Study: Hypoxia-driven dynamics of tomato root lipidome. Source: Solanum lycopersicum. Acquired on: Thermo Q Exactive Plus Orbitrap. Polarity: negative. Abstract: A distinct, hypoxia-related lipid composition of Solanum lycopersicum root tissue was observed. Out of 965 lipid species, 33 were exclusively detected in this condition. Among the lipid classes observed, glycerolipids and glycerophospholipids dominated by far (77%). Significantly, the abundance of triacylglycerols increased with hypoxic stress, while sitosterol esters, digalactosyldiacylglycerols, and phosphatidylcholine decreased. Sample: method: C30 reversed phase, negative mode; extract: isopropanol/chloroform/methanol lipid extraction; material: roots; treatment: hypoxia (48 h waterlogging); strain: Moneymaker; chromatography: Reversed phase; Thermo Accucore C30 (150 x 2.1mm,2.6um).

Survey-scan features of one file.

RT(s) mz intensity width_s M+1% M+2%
53 369.132 2.4e5 10 - -
53 425.159 2.4e5 8 - -
53 357.122 2.4e5 8 - -
53 314.862 2.3e5 7 - -
53 469.091 2.2e5 6 - -
53 469.193 2.2e5 10 - -
53 441.113 2.2e5 6 - -
53 112.945 2.1e5 10 - -
53 262.848 2.1e5 6 - -
53 237.025 1.9e5 10 - -
53 318.091 1.9e5 6 - -
53 132.867 1.8e5 9 - -
53 289.072 1.8e5 8 - -
53 305.052 1.7e5 8 - -
53 185.045 1.7e5 8 - -
53 189.003 1.6e5 6 - -
53 467.076 1.6e5 6 - -
53 304.833 1.6e5 7 - -
53 268.031 1.5e5 6 - -
53 467.292 1.4e5 8 - -
53 112.990 1.2e5 5 - -
53 176.889 1.1e5 8 - -
54 186.917 4.7e5 8 - -
54 575.076 3.6e5 8 - -
54 215.033 3.6e5 8 - -
54 228.993 3.4e5 8 - -
54 256.903 3.2e5 6 - -
54 348.896 3.1e5 8 - -
54 103.039 3.0e5 18 - -
54 439.175 2.9e5 8 - -
54 119.946 2.3e5 6 - -
54 319.059 2.1e5 8 - -
54 485.066 2.0e5 6 - -
54 160.915 2.0e5 6 - -
54 453.154 1.7e5 8 - -
54 267.028 1.5e5 6 - -
54 601.229 1.2e5 10 - -
56 280.909 5.6e5 8 - -
56 157.050 4.5e5 13 - -
56 145.013 4.5e5 14 - -
56 299.091 4.5e5 10 - -
56 385.115 4.4e5 13 - -
56 152.995 2.2e5 8 - -
56 247.046 1.9e5 6 - -
56 423.161 1.9e5 6 - -
56 555.224 1.7e5 10 - -
56 265.057 1.7e5 8 - -
56 255.028 1.4e5 6 - -
57 255.091 5.4e5 8 - -
57 203.056 3.5e5 13 - -
57 329.088 3.2e5 13 - -
57 287.114 3.2e5 11 - -
57 474.177 3.1e5 13 - -
57 225.061 2.6e5 14 - -
57 329.125 2.5e5 11 - -
57 327.122 2.3e5 10 - -
57 365.137 2.0e5 10 - -
57 371.136 2.0e5 11 - -
57 471.187 2.0e5 13 - -
57 179.055 1.9e5 19 - -
57 248.093 1.9e5 11 - -
57 187.061 1.8e5 14 - -
57 296.083 1.8e5 8 - -
57 345.147 1.7e5 8 - -
57 260.916 1.5e5 11 - -
57 269.106 1.5e5 10 - -
57 172.024 1.3e5 8 - -
57 193.035 1.0e5 21 - -
59 589.091 5.4e5 6 - -
59 328.119 5.4e5 13 - -
59 249.062 4.9e5 13 - -
59 403.140 4.7e5 14 - -
59 358.130 4.4e5 13 40 -
59 291.136 4.3e5 8 - -
59 186.113 4.3e5 14 - -
59 261.135 4.3e5 13 - -
59 493.099 3.9e5 14 - -
59 193.050 3.4e5 8 - -
59 435.188 3.4e5 13 - -
59 177.019 3.3e5 8 - -
59 327.146 3.2e5 11 - -
59 181.050 3.1e5 10 - -
59 159.029 3.0e5 14 - -
59 491.214 2.7e5 10 - -
59 167.034 2.6e5 11 - -
59 333.112 2.3e5 10 - -
59 287.056 2.2e5 11 - -
59 319.132 2.2e5 10 - -
59 567.055 2.2e5 13 - -
59 483.201 2.1e5 10 - -
59 279.135 2.1e5 10 - -
59 453.213 2.0e5 11 - -
59 335.127 2.0e5 10 - -
59 477.104 2.0e5 11 - -
59 391.163 1.9e5 11 - -
59 261.914 1.8e5 14 - -
59 165.018 1.6e5 11 - -
59 301.072 1.6e5 11 - -
59 347.127 1.6e5 10 - -
59 367.152 1.6e5 10 - -
59 161.081 1.4e5 8 - -
59 101.023 1.3e5 14 - -
61 203.128 6.1e5 8 - -
61 158.977 5.8e5 16 - -
61 285.041 5.7e5 10 - -
61 415.198 5.7e5 8 - -
61 227.092 5.7e5 14 - -
61 283.118 5.6e5 8 - -
61 285.135 5.5e5 11 - -
61 243.124 5.2e5 10 - -
61 449.204 5.2e5 13 - -
61 355.177 5.1e5 10 - -
61 117.018 5.1e5 14 - -
61 239.092 5.1e5 8 - -
61 281.046 5.1e5 14 - -
61 228.160 5.1e5 8 - -
61 147.065 5.1e5 11 - -
61 225.113 5.0e5 11 - -
61 157.086 5.0e5 18 - -
61 265.145 5.0e5 10 - -
61 271.061 4.9e5 8 - -
61 189.113 4.7e5 10 - -
61 217.108 4.6e5 10 - -
61 177.055 4.4e5 10 - -
61 431.229 4.4e5 8 - -
61 271.119 4.4e5 8 - -
61 215.092 4.3e5 10 - -
61 463.089 4.2e5 14 - -
61 379.162 4.2e5 13 - -
61 569.245 4.2e5 8 - -
61 357.192 4.1e5 11 - -
61 271.155 4.1e5 10 - -
61 313.129 4.0e5 14 - -
61 257.103 3.9e5 11 - -
61 353.161 3.9e5 11 - -
61 465.199 3.9e5 13 - -
61 377.183 3.8e5 8 - -
61 301.130 3.8e5 10 - -
61 245.139 3.7e5 11 - -
61 371.172 3.5e5 14 - -
61 281.140 3.5e5 8 - -
61 273.135 3.5e5 11 - -
61 175.097 3.5e5 8 - -
61 365.182 3.5e5 6 - -
61 163.039 3.4e5 10 - -
61 117.054 3.4e5 11 - -
61 371.208 3.4e5 10 - -
61 477.235 3.4e5 11 - -
61 165.055 3.3e5 11 - -
61 227.071 3.2e5 6 - -
61 143.070 3.2e5 13 - -
61 213.076 3.2e5 14 - -
61 253.108 3.2e5 6 - -
61 611.256 3.2e5 10 - -
61 241.108 3.1e5 13 - -
61 229.108 3.1e5 10 - -
61 214.145 3.0e5 10 - -
61 149.023 3.0e5 10 - -
61 201.076 2.9e5 13 - -
61 214.108 2.9e5 13 - -
61 343.141 2.9e5 13 - -
61 565.193 2.9e5 14 - -
61 602.012 2.8e5 8 - -
61 335.162 2.8e5 8 - -
61 341.161 2.8e5 18 - -
61 353.197 2.7e5 10 - -
61 261.098 2.7e5 13 - -
61 156.066 2.7e5 8 - -
61 369.192 2.6e5 11 - -
61 337.166 2.6e5 8 - -
61 203.092 2.6e5 11 - -
61 231.087 2.6e5 14 - -
61 189.076 2.6e5 13 - -
61 360.017 2.6e5 6 - -
61 445.172 2.6e5 8 - -
61 259.119 2.6e5 10 - -
61 343.177 2.5e5 8 - -
61 263.129 2.5e5 10 - -
61 297.135 2.4e5 10 - -
61 351.182 2.4e5 10 - -
61 373.188 2.4e5 14 - -
61 267.124 2.4e5 16 - -
61 231.124 2.4e5 10 - -
61 178.050 2.4e5 6 - -
61 439.232 2.4e5 14 - -
61 309.135 2.3e5 10 - -
61 245.103 2.3e5 14 - -
61 115.039 2.3e5 18 - -
61 389.183 2.3e5 6 - -
61 289.130 2.2e5 10 - -
61 375.167 2.1e5 8 - -
61 393.177 2.1e5 13 - -
61 367.177 2.1e5 13 - -
61 403.199 2.1e5 13 - -
61 289.145 2.1e5 6 - -
61 543.281 2.1e5 11 - -
61 383.208 2.1e5 8 - -
61 179.034 2.0e5 10 - -
61 180.066 2.0e5 10 - -
61 387.203 2.0e5 11 - -
61 463.183 2.0e5 13 - -
61 411.203 2.0e5 8 - -
61 299.114 2.0e5 10 - -
61 209.081 2.0e5 11 - -
61 155.070 2.0e5 11 - -
61 195.066 1.9e5 10 - -
61 479.120 1.9e5 13 - -
61 413.219 1.8e5 10 - -
61 383.172 1.8e5 6 - -
61 122.023 1.8e5 21 - -
61 351.123 1.8e5 13 - -
61 357.156 1.8e5 11 - -
61 143.034 1.7e5 22 - -
61 183.066 1.6e5 16 - -
61 505.229 1.6e5 11 - -
61 395.208 1.6e5 10 - -
61 153.018 1.6e5 11 - -
61 433.078 1.6e5 13 - -
61 223.097 1.5e5 6 - -
61 301.036 1.4e5 10 - -
61 179.071 1.4e5 10 - -
61 507.245 1.3e5 11 - -
61 141.055 1.3e5 17 - -
62 612.040 6.4e5 10 - -
62 144.044 6.0e5 6 - -
62 283.155 6.0e5 16 - -
62 197.081 5.7e5 10 - -
62 419.230 4.9e5 6 - -
62 385.188 4.9e5 10 - -
62 102.055 4.8e5 6 - -
62 257.140 4.7e5 13 - -
62 118.050 4.4e5 6 - -
62 105.018 4.3e5 10 - -
62 425.182 4.0e5 10 - -
62 583.261 4.0e5 8 - -
62 343.213 3.6e5 18 - -
62 311.150 3.5e5 10 - -
62 273.171 3.3e5 10 - -
62 366.229 2.9e5 6 - -
62 305.118 2.9e5 10 - -
62 285.171 2.8e5 14 - -
62 321.171 2.6e5 11 - -
62 167.107 2.5e5 6 - -
62 155.107 2.4e5 8 - -
62 135.044 2.3e5 6 - -
62 238.072 2.2e5 11 - -
62 453.250 2.2e5 8 - -
62 331.140 2.1e5 13 - -
62 207.066 2.0e5 8 - -
62 359.172 1.8e5 10 - -
62 381.192 1.6e5 10 - -
62 127.039 1.2e5 24 - -
64 213.113 5.6e5 11 - -
64 303.145 3.8e5 13 - -
64 181.086 3.3e5 11 - -
64 120.011 3.1e5 6 - -
64 154.014 2.6e5 8 - -
64 331.105 2.1e5 13 - -
64 168.029 2.0e5 10 - -
64 312.182 1.9e5 6 - -
64 443.229 1.8e5 8 - -
64 363.167 1.4e5 10 - -
65 315.182 5.3e5 13 - -
65 199.133 4.7e5 11 - -
65 115.002 4.3e5 18 - -
65 185.118 3.8e5 13 - -
65 307.192 3.3e5 16 - -
65 130.086 3.0e5 8 - -
65 232.044 2.8e5 8 - -
65 164.071 2.5e5 8 - -
65 125.096 2.4e5 10 - -
65 217.144 2.2e5 10 - -
65 909.049 2.0e5 13 - -
65 683.341 1.8e5 13 - -
65 259.155 1.7e5 14 - -
65 205.159 1.1e5 6 - -
67 174.040 4.0e5 8 - -
67 569.146 3.8e5 11 - -
67 311.187 3.1e5 13 - -
67 166.050 2.9e5 11 - -
67 287.223 1.9e5 14 - -
67 471.224 1.9e5 8 - -
67 689.355 1.6e5 10 - -
67 567.318 1.5e5 6 - -
69 243.160 5.9e5 11 - -
69 421.208 5.5e5 8 - -
69 268.156 5.0e5 8 - -
69 314.161 4.6e5 6 - -
69 152.071 4.4e5 6 - -
69 456.188 4.1e5 8 - -
69 112.982 1.9e5 13 - -
69 207.051 1.7e5 22 - -
69 277.145 1.6e5 10 - -
69 112.980 1.2e5 42 - -
69 177.091 1.2e5 6 - -
69 429.249 8.4e4 11 - -
70 435.224 6.2e5 6 - -
70 257.176 5.1e5 8 - -
70 393.102 4.6e5 8 - -
70 319.177 4.5e5 8 - -
70 231.160 3.9e5 14 - -
70 325.166 3.4e5 16 - -
70 211.134 3.4e5 17 - -
70 340.213 3.1e5 8 - -
70 329.197 3.1e5 13 - -
70 577.338 3.0e5 6 - -
70 101.059 2.9e5 16 - -
70 285.207 2.5e5 10 - -
70 279.160 2.5e5 14 - -
70 209.154 2.5e5 10 - -
70 495.287 2.3e5 11 - -
70 361.164 2.3e5 5 - -
70 305.176 2.1e5 11 - -
70 213.149 2.0e5 13 - -
70 283.192 2.0e5 10 - -
70 423.164 2.0e5 6 - -
70 318.192 1.9e5 6 - -
70 954.033 1.8e5 8 - -
70 270.143 1.7e5 16 - -
70 337.128 1.6e5 11 - -
70 413.143 1.5e5 10 - -
70 315.218 1.3e5 6 - -
70 441.106 1.3e5 10 - -
70 256.164 1.1e5 27 - -
70 308.195 1.0e5 6 - -
70 345.182 6.8e4 18 - -
72 438.099 6.2e5 13 28 -
72 357.229 5.9e5 11 16 -
72 399.203 5.3e5 6 - -
72 201.149 4.7e5 11 - -
72 225.149 3.2e5 10 - -
72 207.139 2.5e5 10 - -
72 533.314 2.4e5 8 - -
72 281.176 2.2e5 14 - -
72 296.150 1.9e5 10 - -
72 397.148 1.9e5 14 - -
72 367.085 1.3e5 8 - -
72 219.102 1.2e5 8 - -
72 295.191 8.4e4 14 - -
73 122.897 5.9e5 8 - -
73 194.082 4.3e5 13 - -
73 382.239 2.9e5 5 - -
73 271.192 2.4e5 10 - -
73 412.083 1.9e5 11 - -
73 154.062 1.8e5 8 - -
73 243.033 1.3e5 11 - -
73 245.176 1.2e5 10 - -
73 511.096 8.7e4 8 - -
73 428.245 6.6e4 9 - -
75 447.275 5.9e5 6 32 -
75 381.153 2.8e5 14 - -
75 313.239 2.4e5 42 - -
75 483.276 2.3e5 8 - -
75 473.291 2.1e5 8 - -
75 215.165 2.1e5 27 - -
75 419.244 1.3e5 5 - -
75 411.148 8.6e4 29 - -
75 155.070 7.4e4 42 - -
75 101.023 6.5e4 21 - -
77 179.099 3.2e5 11 - -
77 581.146 2.9e5 10 - -
77 179.114 2.6e5 14 - -
77 215.084 1.9e5 13 - -
77 349.994 8.8e4 16 - -
78 146.922 5.1e5 29 - -
78 249.149 2.5e5 26 - -
78 454.130 2.4e5 24 - -
78 369.153 1.8e5 19 - -
78 288.031 8.2e4 11 - -
78 211.170 6.5e4 8 - -
80 355.213 3.3e5 37 - -
80 231.931 3.2e5 214 - -
80 179.030 1.5e5 10 - -
80 489.322 1.3e5 18 - -
80 456.146 1.2e5 27 - -
80 409.133 1.2e5 27 - -
80 410.140 1.2e5 26 - -
81 269.176 2.5e5 26 - -
81 430.164 1.2e5 8 - -
81 346.994 7.7e4 16 - -
81 150.915 6.2e4 40 - -
83 190.928 6.3e5 14 - -
83 278.025 5.4e5 16 - -
83 554.170 4.3e5 27 - -
83 334.166 2.4e5 29 - -
83 146.938 2.1e5 6 - -
83 661.325 1.8e5 16 33 -
83 360.227 1.6e5 14 - -
83 150.933 6.2e4 63 - -
85 179.099 2.5e5 16 - -
85 293.101 2.2e5 16 - -
85 179.184 1.8e5 16 - -
85 262.030 1.2e5 16 - -
85 267.197 1.2e5 22 - -
85 351.994 7.7e4 13 - -
85 161.045 7.0e4 43 - -
86 114.989 9.3e4 64 - -
86 350.992 7.6e4 16 - -
86 232.044 6.2e4 13 - -
88 112.946 7.3e4 16 - -
